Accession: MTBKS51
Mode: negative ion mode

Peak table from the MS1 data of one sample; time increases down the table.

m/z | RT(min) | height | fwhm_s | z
485.919 | 1.66 | 1.5e1 | 9 | -
606.876 | 1.67 | 3.8e1 | 4 | -
774.967 | 1.67 | 3.6e1 | 8 | -
638.108 | 1.67 | 3.2e1 | 4 | -
836.971 | 1.67 | 2.8e1 | 8 | -
1490.055 | 1.67 | 2.5e1 | 6 | -
475.946 | 1.67 | 3.0e1 | 9 | -
276.987 | 1.67 | 2.8e1 | 5 | -
608.902 | 1.67 | 1.8e1 | 6 | -
101.024 | 1.67 | 1.6e1 | 6 | -
891.163 | 1.67 | 1.4e1 | 4 | -
609.897 | 1.67 | 1.4e1 | 6 | -
765.971 | 1.68 | 3.2e1 | 8 | -
1024.143 | 1.68 | 3.2e1 | 4 | -
1227.002 | 1.68 | 1.8e1 | 6 | -
105.962 | 1.68 | 1.0e1 | 3 | -
1137.999 | 1.69 | 3.9e1 | 5 | -
1101.049 | 1.69 | 3.8e1 | 6 | -
359.226 | 1.69 | 3.4e1 | 3 | -
1489.043 | 1.69 | 2.5e1 | 6 | -
145.051 | 1.69 | 2.2e1 | 8 | -
766.994 | 1.69 | 1.7e1 | 4 | -
777.985 | 1.69 | 1.1e1 | 5 | -
1508.070 | 1.69 | 5.7e0 | 3 | -
1529.014 | 1.70 | 3.0e1 | 5 | -
1210.984 | 1.70 | 1.7e1 | 6 | -
163.985 | 1.70 | 1.4e1 | 7 | -
1164.011 | 1.70 | 6.1e0 | 5 | -
261.014 | 1.71 | 2.9e1 | 4 | -
760.012 | 1.71 | 2.2e1 | 2 | -
778.974 | 1.71 | 2.0e1 | 5 | -
363.031 | 1.72 | 1.9e1 | 6 | -
358.862 | 1.72 | 1.9e1 | 2 | -
1512.979 | 1.72 | 9.1e0 | 4 | -
785.021 | 1.73 | 1.6e1 | 6 | -
1219.149 | 1.73 | 8.1e0 | 5 | -
527.960 | 1.73 | 3.8e1 | 6 | -
807.934 | 1.73 | 1.5e1 | 3 | -
345.919 | 1.74 | 3.6e1 | 3 | -
390.040 | 1.74 | 3.2e1 | 4 | -
479.919 | 1.74 | 1.5e1 | 5 | -
452.954 | 1.75 | 2.8e1 | 4 | -
389.040 | 1.75 | 2.1e1 | 6 | -
785.041 | 1.75 | 2.1e1 | 3 | -
183.022 | 1.75 | 7.7e0 | 3 | -
970.172 | 1.76 | 2.1e1 | 3 | -
183.018 | 1.76 | 1.4e1 | 7 | -
410.943 | 1.77 | 3.1e1 | 7 | -
152.895 | 1.77 | 3.0e1 | 6 | -
116.926 | 1.77 | 1.1e1 | 7 | -
565.056 | 1.79 | 2.6e1 | 7 | 1
126.951 | 1.79 | 7.1e0 | 4 | -
103.923 | 1.80 | 1.0e1 | 5 | -
102.053 | 1.80 | 8.7e0 | 5 | -
312.111 | 1.83 | 3.3e1 | 3 | -
1178.336 | 1.84 | 6.1e0 | 4 | -
162.983 | 1.85 | 5.4e0 | 7 | -
352.014 | 1.86 | 3.1e1 | 3 | -
162.891 | 1.87 | 9.1e0 | 3 | -
326.104 | 1.87 | 9.1e0 | 3 | -
163.039 | 1.89 | 2.9e1 | 4 | -
709.115 | 1.89 | 2.8e1 | 4 | -
635.091 | 1.89 | 2.1e1 | 3 | -
119.048 | 1.89 | 1.8e1 | 4 | -
711.084 | 1.89 | 7.1e0 | 3 | -
306.075 | 1.89 | 3.6e1 | 5 | -
649.096 | 1.90 | 3.7e1 | 5 | -
150.043 | 1.90 | 1.5e1 | 4 | -
650.081 | 1.91 | 6.1e0 | 3 | -
326.110 | 1.92 | 4.1e1 | 3 | -
103.918 | 1.94 | 1.1e1 | 6 | -
1309.373 | 1.94 | 8.1e0 | 4 | -
116.927 | 1.94 | 1.6e1 | 20 | -
134.985 | 1.94 | 6.1e0 | 3 | -
970.183 | 1.94 | 6.1e0 | 4 | -
145.933 | 1.95 | 5.7e0 | 7 | -
390.058 | 1.96 | 2.8e1 | 5 | -
178.050 | 1.96 | 2.2e1 | 4 | -
568.055 | 1.97 | 8.1e0 | 5 | -
817.118 | 1.97 | 7.1e0 | 3 | -
260.021 | 1.99 | 1.8e1 | 3 | -
896.298 | 1.99 | 7.1e0 | 3 | -
698.135 | 1.99 | 6.8e0 | 5 | -
1059.311 | 2.00 | 1.7e1 | 5 | -
152.902 | 2.00 | 8.1e0 | 4 | -
701.121 | 2.01 | 1.5e1 | 4 | -
700.124 | 2.02 | 1.5e1 | 4 | -
133.048 | 2.04 | 2.8e1 | 3 | -
422.025 | 2.04 | 1.8e1 | 4 | -
160.890 | 2.04 | 6.5e0 | 5 | -
161.044 | 2.05 | 1.0e1 | 5 | -
911.253 | 2.05 | 8.1e0 | 5 | -
479.041 | 2.05 | 8.1e0 | 5 | -
742.201 | 2.05 | 4.1e0 | 4 | -
282.088 | 2.05 | 3.7e1 | 2 | -
665.062 | 2.05 | 1.8e1 | 5 | -
230.013 | 2.05 | 1.6e1 | 2 | -
103.919 | 2.05 | 1.2e1 | 7 | -
359.021 | 2.06 | 3.7e1 | 4 | -
682.127 | 2.06 | 1.7e1 | 5 | -
246.056 | 2.06 | 1.5e1 | 4 | -
102.950 | 2.07 | 1.5e1 | 5 | -
161.046 | 2.07 | 1.3e1 | 4 | -
160.894 | 2.09 | 6.1e0 | 5 | -
1385.946 | 2.11 | 1.0e1 | 3 | -
698.088 | 2.11 | 1.0e1 | 5 | -
113.025 | 2.11 | 6.1e0 | 10 | -
178.985 | 2.11 | 7.7e0 | 4 | -
152.894 | 2.11 | 6.1e0 | 5 | -
115.932 | 2.11 | 3.0e0 | 3 | -
520.088 | 2.12 | 2.2e1 | 4 | -
1233.360 | 2.12 | 9.1e0 | 4 | -
666.068 | 2.12 | 7.1e0 | 6 | -
1232.915 | 2.12 | 6.1e0 | 4 | -
138.050 | 2.14 | 5.1e0 | 3 | -
217.862 | 2.14 | 5.1e0 | 6 | -
174.960 | 2.14 | 4.1e0 | 5 | -
160.888 | 2.16 | 6.1e0 | 6 | -
216.970 | 2.16 | 4.1e0 | 3 | -
779.239 | 2.17 | 1.6e1 | 4 | -
134.989 | 2.18 | 7.5e0 | 6 | -
161.047 | 2.20 | 1.8e1 | 7 | -
174.879 | 2.20 | 4.6e0 | 6 | -
612.131 | 2.22 | 1.8e1 | 6 | -
479.040 | 2.22 | 1.9e1 | 3 | -
132.868 | 2.22 | 3.7e0 | 3 | -
950.311 | 2.22 | 3.0e0 | 4 | -
637.092 | 2.23 | 6.1e0 | 3 | -
135.046 | 2.24 | 1.5e1 | 2 | -
333.083 | 2.25 | 1.3e1 | 5 | -
613.135 | 2.25 | 9.1e0 | 4 | -
462.959 | 2.27 | 8.1e0 | 4 | -
689.062 | 2.27 | 2.5e1 | 4 | -
159.892 | 2.27 | 4.1e0 | 6 | -
664.055 | 2.28 | 7.1e0 | 4 | -
134.868 | 2.28 | 6.1e0 | 9 | -
162.893 | 2.28 | 6.1e0 | 3 | -
274.991 | 2.29 | 6.4e0 | 3 | -
643.114 | 2.30 | 2.3e1 | 4 | -
152.897 | 2.30 | 2.0e1 | 3 | -
502.068 | 2.31 | 1.6e1 | 2 | -
206.980 | 2.31 | 9.1e0 | 5 | -
138.032 | 2.32 | 5.1e0 | 3 | -
181.054 | 2.33 | 6.1e0 | 5 | -
101.028 | 2.33 | 4.7e0 | 4 | -
102.949 | 2.33 | 1.6e1 | 13 | -
146.938 | 2.33 | 8.1e0 | 3 | -
178.986 | 2.34 | 7.1e0 | 4 | -
348.087 | 2.37 | 1.0e1 | 4 | -
173.872 | 2.37 | 4.7e0 | 5 | -
418.080 | 2.38 | 3.5e1 | 3 | -
369.986 | 2.40 | 1.0e1 | 4 | -
229.031 | 2.40 | 3.4e0 | 4 | -
180.066 | 2.41 | 3.4e1 | 4 | -
323.986 | 2.41 | 2.7e1 | 3 | -
116.927 | 2.41 | 1.4e1 | 6 | -
509.050 | 2.43 | 2.8e1 | 4 | -
142.945 | 2.43 | 2.0e1 | 4 | -
103.056 | 2.43 | 1.1e1 | 3 | -
307.996 | 2.43 | 7.1e0 | 2 | -
612.141 | 2.45 | 1.2e1 | 3 | -
134.984 | 2.46 | 7.1e0 | 11 | -
101.028 | 2.47 | 1.2e1 | 3 | -
535.079 | 2.47 | 6.1e0 | 3 | -
664.059 | 2.47 | 5.1e0 | 3 | -
611.152 | 2.48 | 2.5e1 | 5 | -
304.073 | 2.48 | 1.9e1 | 3 | -
589.034 | 2.48 | 4.1e0 | 4 | -
612.152 | 2.50 | 1.3e1 | 5 | -
103.919 | 2.50 | 1.1e1 | 5 | -
160.888 | 2.50 | 5.9e0 | 9 | -
137.006 | 2.51 | 4.0e1 | 4 | -
146.941 | 2.51 | 9.7e0 | 3 | -
183.010 | 2.54 | 1.3e1 | 4 | -
642.001 | 2.54 | 4.1e0 | 5 | -
611.147 | 2.55 | 1.9e1 | 6 | -
145.938 | 2.55 | 8.1e0 | 7 | -
263.997 | 2.57 | 1.7e1 | 4 | -
565.046 | 2.57 | 1.1e1 | 5 | -
554.924 | 2.58 | 9.1e0 | 4 | -
815.069 | 2.59 | 3.7e1 | 3 | -
465.052 | 2.59 | 2.4e1 | 5 | -
226.876 | 2.59 | 1.7e1 | 4 | -
152.896 | 2.60 | 2.5e1 | 5 | -
434.014 | 2.61 | 2.3e1 | 4 | -
369.095 | 2.61 | 1.5e1 | 3 | -
486.947 | 2.63 | 4.1e0 | 6 | -
156.069 | 2.65 | 2.1e1 | 3 | -
114.056 | 2.65 | 1.8e1 | 3 | -
463.055 | 2.66 | 2.6e1 | 4 | -
367.981 | 2.66 | 1.6e1 | 3 | -
689.060 | 2.66 | 5.1e0 | 6 | -
368.993 | 2.67 | 3.1e1 | 4 | -
403.046 | 2.67 | 3.0e1 | 4 | -
369.999 | 2.67 | 2.3e1 | 4 | -
371.004 | 2.67 | 1.7e1 | 4 | -
595.080 | 2.67 | 5.1e0 | 3 | -
307.005 | 2.68 | 8.1e0 | 4 | -
101.020 | 2.68 | 7.1e0 | 5 | -
133.049 | 2.69 | 9.1e0 | 3 | -
